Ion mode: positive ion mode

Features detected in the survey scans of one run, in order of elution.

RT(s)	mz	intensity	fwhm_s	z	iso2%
360	111.986	2.3e1	6	-	-
360	169.980	2.2e1	6	-	-
361	112.016	2.7e1	7	-	-
362	114.975	1.0e1	8	-	-
363	775.221	2.2e1	3	-	-
363	185.985	2.2e1	4	-	-
363	241.883	9.1e0	3	-	-
363	236.939	5.1e0	5	-	-
364	659.203	4.4e1	4	-	-
365	112.019	3.0e1	3	-	-
366	186.966	4.0e1	9	-	-
367	137.989	5.1e0	9	-	-
367	182.988	3.5e1	9	-	-
367	112.020	3.2e1	3	-	-
367	690.214	2.9e1	4	-	-
368	114.973	1.7e1	6	-	-
368	669.173	8.1e0	4	-	-
369	201.012	3.5e1	9	-	-
369	110.021	2.6e1	19	-	-
369	111.525	1.1e1	4	-	-
369	102.094	3.2e1	21	-	-
370	130.009	5.1e0	7	-	-
371	112.521	8.1e0	2	-	-
371	823.313	7.1e0	4	-	-
372	149.961	1.6e1	4	-	-
372	137.985	9.9e0	3	-	-
373	185.990	1.9e1	3	-	-
373	140.995	7.1e0	6	-	-
374	171.994	1.5e1	4	-	-
374	140.962	8.1e0	6	-	-
375	156.964	7.1e0	3	-	-
375	145.935	1.0e1	4	-	-
376	147.968	8.1e0	6	-	-
376	689.213	3.7e1	4	1	-
377	186.965	4.2e1	4	-	-
377	241.890	1.5e1	4	-	-
377	101.510	5.1e0	7	-	-
378	143.961	1.1e1	13	-	-
379	112.518	6.1e0	3	-	-
379	182.986	3.3e1	4	-	-
380	137.987	6.1e0	8	-	-
380	478.160	2.2e1	3	-	-
381	457.122	1.6e1	5	-	-
381	201.014	3.2e1	3	-	-
382	111.985	2.5e1	5	-	-
382	117.959	9.2e0	4	-	-
383	159.970	1.4e1	14	-	-
383	100.511	1.6e1	18	-	-
384	102.095	3.1e1	8	-	-
384	182.985	3.7e1	2	-	-
384	113.021	6.4e0	4	-	-
385	155.005	3.6e1	5	-	-
385	112.020	3.2e1	12	-	-
385	139.960	7.1e0	3	-	-
387	185.986	2.0e1	9	-	-
387	419.100	2.5e1	5	-	-
387	111.990	2.2e1	5	-	-
387	258.890	8.4e0	4	-	-
387	126.977	8.1e0	5	-	-
388	184.988	1.0e1	5	-	-
389	113.020	7.1e0	8	-	-
389	731.206	6.6e0	6	-	-
390	201.016	4.4e1	13	-	-
390	149.961	7.1e0	4	-	-
391	275.884	7.1e0	6	-	-
391	112.965	1.5e1	7	-	-
392	241.891	1.8e1	6	-	-
392	165.996	7.1e0	4	-	-
392	112.517	6.4e0	6	-	-
392	124.958	6.1e0	7	-	-
392	158.008	1.0e1	4	-	-
393	142.973	1.1e1	5	-	-
393	156.006	7.1e0	4	-	-
393	100.016	7.1e0	7	-	-
393	145.930	8.1e0	4	-	-
394	112.524	5.6e0	5	-	-
394	130.006	5.1e0	5	-	-
394	114.971	1.1e1	8	-	-
394	143.959	9.1e0	3	-	-
394	178.994	6.1e0	3	-	-
395	156.979	1.1e1	3	-	-
396	549.308	2.4e1	6	-	-
396	143.964	1.8e1	6	-	-
396	171.995	1.5e1	5	-	-
396	117.965	9.1e0	6	-	-
396	102.032	5.1e0	5	-	-
397	112.018	3.5e1	16	-	-
397	111.520	1.0e1	8	-	-
397	130.016	5.1e0	4	-	-
398	142.965	1.3e1	2	-	-
398	271.218	6.1e0	5	-	-
399	111.523	1.2e1	5	-	-
400	100.513	1.7e1	7	-	-
400	241.892	1.7e1	5	-	-
401	110.523	6.1e0	7	-	-
401	182.986	3.5e1	2	-	-
402	143.968	1.3e1	4	-	-
402	147.966	7.1e0	2	-	-
403	258.895	1.4e1	6	-	-
403	113.021	7.1e0	6	-	-
403	102.096	2.1e1	4	-	-
404	185.989	2.3e1	20	-	-
404	101.069	8.1e0	4	-	-
404	127.972	6.1e0	5	-	-
404	110.021	2.9e1	22	-	-
405	149.966	1.0e1	2	-	-
405	140.998	9.1e0	6	-	-
405	115.968	1.7e1	11	-	-
405	143.961	1.5e1	2	-	-
406	147.973	8.1e0	3	-	-
406	241.889	1.9e1	5	-	-
408	158.007	8.1e0	5	-	-
409	201.012	4.5e1	17	-	-
409	182.989	3.7e1	12	-	-
409	111.987	2.6e1	8	-	-
409	112.966	1.4e1	5	-	-
410	171.995	1.1e1	10	-	-
410	140.956	8.1e0	5	-	-
410	130.010	7.1e0	5	-	-
411	111.524	1.2e1	3	-	-
412	117.964	1.3e1	11	-	-
412	141.003	7.1e0	3	-	-
412	117.938	6.1e0	3	-	-
413	102.096	3.2e1	11	-	-
413	159.972	1.4e1	5	-	-
414	112.521	9.7e0	3	-	-
416	139.025	7.1e0	4	-	-
416	303.900	1.1e1	4	-	-
417	201.010	3.3e1	6	-	-
417	114.972	1.5e1	10	-	-
417	143.960	1.3e1	3	-	-
417	113.017	8.1e0	13	-	-
418	149.956	1.1e1	6	-	-
418	159.975	1.1e1	5	-	-
418	151.947	5.1e0	4	-	-
418	599.318	2.6e1	3	-	-
418	100.511	2.0e1	22	-	-
418	142.971	1.4e1	7	-	-
419	199.989	7.5e0	4	-	-
419	137.992	6.8e0	3	-	-
420	110.021	2.7e1	12	-	-
420	147.972	7.1e0	3	-	-
420	102.011	5.1e0	3	-	-
421	169.984	1.8e1	5	-	-
421	498.143	9.1e0	3	-	-
422	130.011	5.1e0	5	-	-
422	201.015	3.3e1	5	-	-
422	111.524	1.4e1	5	-	-
422	497.145	1.1e1	5	-	-
423	112.019	3.8e1	43	-	-
423	115.966	2.0e1	5	-	-
423	112.520	8.1e0	4	-	-
423	430.001	9.1e0	3	-	-
424	113.022	9.8e0	3	-	-
425	156.979	1.0e1	9	-	-
425	143.966	2.1e1	9	-	-
427	301.077	2.0e1	6	-	-
427	177.133	1.5e1	3	-	-
428	385.161	3.7e1	4	-	-
428	149.135	2.6e1	4	-	-
428	167.143	9.1e0	2	-	-
429	111.986	2.5e1	21	-	-
429	115.969	1.8e1	13	-	-
429	557.167	1.5e1	4	-	-
429	159.974	1.4e1	5	-	-
430	130.969	4.2e1	4	-	-
430	351.224	2.3e1	5	-	-
430	159.121	1.2e1	5	-	-
431	145.931	1.0e1	9	-	-
431	110.019	2.7e1	6	-	-
432	112.969	8.6e0	6	-	-
432	102.092	2.0e1	5	-	-
432	112.523	6.1e0	5	-	-
433	117.933	5.1e0	5	-	-
433	383.158	2.0e1	3	-	-
433	156.008	8.1e0	4	-	-
433	113.017	8.1e0	4	-	-
433	117.964	6.1e0	3	-	-
434	184.986	1.6e1	3	-	-
434	171.997	1.3e1	8	-	-
434	151.950	5.6e0	3	-	-
435	557.145	6.1e0	4	-	-
435	102.095	3.0e1	22	-	-
435	111.983	2.2e1	4	-	-
435	241.887	1.8e1	5	-	-
436	137.970	7.1e0	4	-	-
436	144.983	6.1e0	5	-	-
437	169.980	1.8e1	16	-	-
437	111.522	1.3e1	15	-	-
437	139.962	1.1e1	6	-	-
437	153.006	5.1e0	7	-	-
437	158.006	1.0e1	10	-	-
438	201.013	4.1e1	14	-	-
439	172.001	1.0e1	3	-	-
439	130.970	4.3e1	7	-	-
439	114.976	9.6e0	6	-	-
440	112.960	1.3e1	6	-	-
440	100.016	5.1e0	5	-	-
441	111.987	2.7e1	3	-	-
442	117.966	1.1e1	5	-	-
442	147.969	7.1e0	6	-	-
442	100.011	7.1e0	3	-	-
443	186.961	4.1e1	14	-	-
443	115.967	2.6e1	4	-	-
444	112.965	1.6e1	5	-	-
444	124.961	5.1e0	4	-	-
444	171.996	1.4e1	3	-	-
444	159.974	1.3e1	6	-	-
445	130.012	7.1e0	5	-	-
445	137.987	6.9e0	6	-	-
445	102.096	2.6e1	7	-	-
445	184.991	1.7e1	5	-	-
447	158.010	1.1e1	5	-	-
447	145.934	9.7e0	6	-	-
447	156.982	9.2e0	3	-	-
448	111.989	2.8e1	3	-	-
448	100.013	8.1e0	4	-	-
449	323.093	1.8e1	4	-	-
449	113.016	7.2e0	5	-	-
450	112.960	1.4e1	4	-	-
450	149.038	7.1e0	2	-	-
450	111.523	1.3e1	15	-	-
450	303.893	9.1e0	6	-	-
451	155.001	4.2e1	13	-	-
451	201.014	3.2e1	3	-	-
452	147.118	2.4e1	7	-	-
452	156.976	7.9e0	5	-	-
452	114.975	6.1e0	4	-	-
453	296.234	3.9e1	5	-	-
453	389.174	1.9e1	5	-	-
453	159.121	1.8e1	7	-	-
454	135.121	1.3e1	3	-	-
454	133.110	1.3e1	4	-	-
454	144.986	5.1e0	11	-	-
454	186.969	3.7e1	4	-	-
455	185.990	1.6e1	5	-	-
455	125.100	5.1e0	4	-	-
455	182.990	3.7e1	5	-	-
455	102.093	2.2e1	10	-	-
455	241.894	1.2e1	5	-	-
456	211.143	8.1e0	4	-	-
457	201.013	3.5e1	8	-	-
457	149.138	2.2e1	6	-	-
457	111.987	2.2e1	10	-	-
457	185.988	1.4e1	4	-	-
457	525.147	5.1e0	4	-	-
458	268.081	2.8e1	4	-	-
458	159.961	8.1e0	5	-	-
459	268.085	2.4e1	5	-	-
459	273.084	2.4e1	3	-	-
459	387.169	1.5e1	5	-	-
459	749.310	7.1e0	5	-	-
459	138.984	5.1e0	5	-	-
459	144.986	5.1e0	11	-	-
460	133.105	2.2e1	4	-	-
460	310.106	1.5e1	4	-	-
460	213.145	9.0e0	5	-	-
460	327.121	6.1e0	5	-	-
460	603.325	1.2e1	4	-	-
460	278.232	1.1e1	3	-	-
460	171.993	1.0e1	6	-	-
460	158.002	9.6e0	6	-	-
460	123.082	9.1e0	5	-	-
460	496.228	7.1e0	6	-	-
461	119.089	1.9e1	6	-	-
461	184.984	1.3e1	4	-	-
461	172.002	9.0e0	4	-	-
461	105.074	1.2e1	7	-	-
461	121.113	1.2e1	7	-	-
461	100.016	6.1e0	3	-	-
462	142.965	1.2e1	8	-	-
463	143.962	1.4e1	9	-	-
463	145.933	8.5e0	5	-	-
463	105.070	1.2e1	4	-	-
464	241.895	2.0e1	8	-	-
464	112.516	8.1e0	5	-	-
465	273.085	1.2e1	3	-	-
466	133.099	1.3e1	4	-	-
466	153.015	7.1e0	7	-	-
466	236.947	6.1e0	3	-	-
467	155.000	4.1e1	6	-	-
467	182.986	4.0e1	8	-	-
467	135.118	5.4e0	3	-	-
467	309.106	1.0e1	5	-	-
467	149.957	6.1e0	3	-	-
468	111.518	1.1e1	3	-	-
468	258.894	1.0e1	5	-	-
468	165.999	8.4e0	5	-	-
469	169.977	1.8e1	4	-	-
469	137.974	9.1e0	4	-	-
469	115.969	1.7e1	4	-	-
469	100.013	9.1e0	7	-	-
469	639.265	6.1e0	3	-	-
470	102.096	2.1e1	6	-	-
470	159.972	1.2e1	8	-	-
471	140.994	8.8e0	6	-	-
471	182.985	4.1e1	8	-	-
471	602.361	1.5e1	5	-	-
471	142.967	9.1e0	6	-	-
471	113.019	9.1e0	5	-	-
472	107.077	9.1e0	7	-	-
472	684.223	8.1e0	5	-	-
472	143.961	1.4e1	7	-	-
472	111.519	1.1e1	8	-	-
472	117.933	6.1e0	3	-	-
473	531.304	2.8e1	7	-	-
473	143.965	1.4e1	7	-	-
473	199.992	7.2e0	5	-	-
473	257.229	2.7e1	4	-	-
473	607.310	1.6e1	6	-	-
473	145.936	1.3e1	6	-	-
474	608.328	7.1e0	4	-	-
474	565.304	5.1e0	4	-	-
475	102.095	3.1e1	6	-	-
475	185.987	2.1e1	7	-	-
475	566.316	1.1e1	5	-	-
475	158.011	1.1e1	5	-	-
475	171.994	1.0e1	7	-	-
475	129.043	5.1e0	7	-	-
475	144.986	5.1e0	5	-	-
476	115.970	2.0e1	8	-	-
476	149.958	7.1e0	4	-	-
476	155.002	4.4e1	17	-	-
476	738.183	5.1e0	5	-	-
477	139.994	2.1e1	6	-	-
477	165.992	6.1e0	6	-	-
478	165.980	6.1e0	5	-	-
479	258.893	9.1e0	4	-	-
480	155.004	3.8e1	4	-	-
480	306.892	6.1e0	5	-	-
480	641.231	5.1e0	2	-	-
481	201.013	3.9e1	20	-	-
481	143.968	1.9e1	5	-	-
481	113.019	8.1e0	2	-	-
481	147.971	6.1e0	9	-	-
481	167.132	5.1e0	4	-	-
481	602.326	1.0e1	6	-	-
481	171.999	1.0e1	5	-	-
481	114.969	9.1e0	10	-	-
482	301.259	2.7e1	7	-	-
482	185.992	1.8e1	4	-	-
482	531.292	1.2e1	5	-	-
482	568.315	1.2e1	5	-	-
482	283.252	1.0e1	3	-	-
483	112.521	8.1e0	5	-	-
483	117.961	8.1e0	5	-	-
483	129.951	6.1e0	4	-	-
484	100.512	2.2e1	17	-	-
485	275.891	7.1e0	7	-	-
486	111.987	2.4e1	8	-	-
486	147.967	6.7e0	4	-	-
487	139.991	2.4e1	16	-	-
487	223.997	9.1e0	3	-	-
488	117.964	8.2e0	7	-	-
488	126.969	8.1e0	5	-	-
488	115.972	2.3e1	6	-	-
489	186.964	3.9e1	17	-	-
489	138.973	6.1e0	4	-	-
489	130.010	5.1e0	3	-	-
490	142.964	1.8e1	3	-	-
490	155.004	3.9e1	5	-	-
490	137.991	8.9e0	4	-	-
491	149.028	1.0e1	5	-	-
491	153.980	6.4e0	4	-	-
491	130.010	5.1e0	3	-	-
491	130.969	4.2e1	5	-	-
491	110.021	3.1e1	60	-	-
491	185.984	2.1e1	6	-	-
491	145.968	8.0e0	10	-	-
492	102.097	2.3e1	9	-	-
492	159.971	1.7e1	3	-	-
492	228.203	1.9e1	3	-	-
492	165.985	6.4e0	7	-	-
493	112.525	1.1e1	5	-	-
493	147.976	6.3e0	4	-	-
493	101.511	7.1e0	4	-	-
494	182.983	4.4e1	4	-	-
495	169.982	1.7e1	6	-	-
495	184.985	1.3e1	8	-	-
495	143.961	1.7e1	7	-	-
496	130.005	6.1e0	5	-	-
496	138.975	5.1e0	5	-	-
497	201.015	4.2e1	14	-	-
497	126.964	8.1e0	9	-	-
497	115.966	2.1e1	10	-	-
497	155.982	6.7e0	6	-	-
497	147.979	5.1e0	4	-	-
498	228.202	2.1e1	8	-	-
498	114.020	6.1e0	3	-	-
499	130.969	3.7e1	3	-	-
499	130.012	7.1e0	3	-	-
500	241.892	2.2e1	15	-	-
500	142.967	1.3e1	4	-	-
501	185.985	1.6e1	4	-	-
501	171.998	1.6e1	4	-	-
501	140.999	1.5e1	4	-	-
501	100.013	8.1e0	3	-	-
501	111.523	1.5e1	25	-	-
501	156.972	6.9e0	4	-	-
501	109.521	5.1e0	4	-	-
